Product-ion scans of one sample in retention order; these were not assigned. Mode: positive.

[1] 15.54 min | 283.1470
over 33% | 114.9616
8 to 33% | 96.9504; 102.9695; 162.9885; 163.0258; 171.0246; 223.1074; 227.0845
up to 8% | 139.0144; 181.9804; 182.0566; 182.0799; 222.9606; 223.0410; 223.0829; 224.1045; 241.0855; 241.1153; 265.1739; 265.2157; 265.2563; 266.1468

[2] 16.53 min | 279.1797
over 33% | 98.9760; 149.0223; 158.9965; 159.0325
8 to 33% | 201.0455; 219.0545; 219.0900
up to 8% | 121.0286; 205.0863

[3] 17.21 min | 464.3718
over 33% | 74.0980; 343.0167; 431.0895; 447.1184; 464.3719
8 to 33% | 223.0674; 341.0144; 342.0173; 429.0880
up to 8% | 88.1128; 127.0897; 149.0644; 207.0294; 327.0044; 381.2179

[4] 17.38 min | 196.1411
over 33% | 113.9510; 154.9769
8 to 33% | 69.9625; 71.9416; 112.0522; 154.0972; 179.1078
up to 8% | 54.9410; 154.0611

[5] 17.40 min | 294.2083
over 33% | 161.0951; 203.1057; 221.1166; 277.1794; 294.2081
8 to 33% | 113.9502; 130.9776; 131.9566; 149.9618; 173.9723; 174.0091; 234.0530; 235.1665; 238.1440; 252.1661; 277.2302
up to 8% | 101.0601; 114.9466; 133.0999; 149.0246; 149.0787; 157.0525; 165.0542; 175.0045; 175.1107; 179.1014; 210.0827; 210.1264; 211.1634; 217.1562; 219.0256; 252.1398; 252.2042; 259.1513; 277.1241; 277.1441

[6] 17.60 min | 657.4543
over 33% | 309.0424; 440.3764; 592.3719; 657.4540
8 to 33% | 310.0473; 439.3702; 622.4286; 622.4550
up to 8% | 281.0136; 310.0304; 310.0586; 440.3994; 468.4130; 580.3574

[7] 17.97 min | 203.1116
over 33% | 82.9990; 101.0085; 143.0551
8 to 33% | 101.9506; 102.0923; 143.0189; 203.1130
up to 8% | 60.0479; 142.9746; 143.0339; 161.0640; 161.0907; 161.9661

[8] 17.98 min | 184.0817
over 33% | 82.9989; 101.0091; 124.0236; 143.0554; 184.0806
8 to 33% | 101.1086; 101.9518; 143.0166
up to 8% | 83.0493; 84.0830; 100.0462; 111.0079; 142.0850; 167.0944

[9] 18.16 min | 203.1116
over 33% | 82.9992; 101.0086; 143.0551; 203.1113
8 to 33% | 101.9521; 102.0922; 143.0195; 161.9697
up to 8% | 98.9764; 101.9726; 102.0149; 111.0044; 123.0798; 139.0584; 142.9321; 142.9753; 143.9953; 161.0665; 161.0901; 162.0013; 185.0481; 185.0797

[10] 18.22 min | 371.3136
over 33% | 111.0459; 129.0532; 147.0676; 241.1777; 354.3427; 355.0718
8 to 33% | 57.0712; 59.0640; 83.0511; 101.0617; 129.0644; 188.8878; 206.9842; 232.9417; 250.9021; 250.9746; 259.2007; 267.0081; 267.0150; 270.1574; 310.9507; 311.0266; 311.0751; 354.1913; 354.2151; 354.3799; 355.0609
up to 8% | 71.0868; 251.0171; 288.0896; 293.0253

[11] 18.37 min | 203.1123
over 33% | 82.9990; 101.0087; 143.0564; 203.1137
8 to 33% | 101.9493; 143.0252
up to 8% | 71.9586; 84.1006; 101.9850; 111.0212; 161.0619; 161.1013; 185.0920

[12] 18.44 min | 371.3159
over 33% | 129.0536; 259.1964; 267.0082; 371.3214
8 to 33% | 59.0631; 83.0501; 101.0640; 111.0432; 147.0631; 219.2290; 241.1814; 241.9913; 266.9951; 288.1133; 310.9553; 311.1208; 312.1100; 354.1961; 354.2214; 355.0700
up to 8% | 73.0499; 111.0638; 145.0974; 230.9349; 251.1309; 257.9913; 311.1893; 353.0707

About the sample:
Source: Homo sapiens
Material: plasma
Project: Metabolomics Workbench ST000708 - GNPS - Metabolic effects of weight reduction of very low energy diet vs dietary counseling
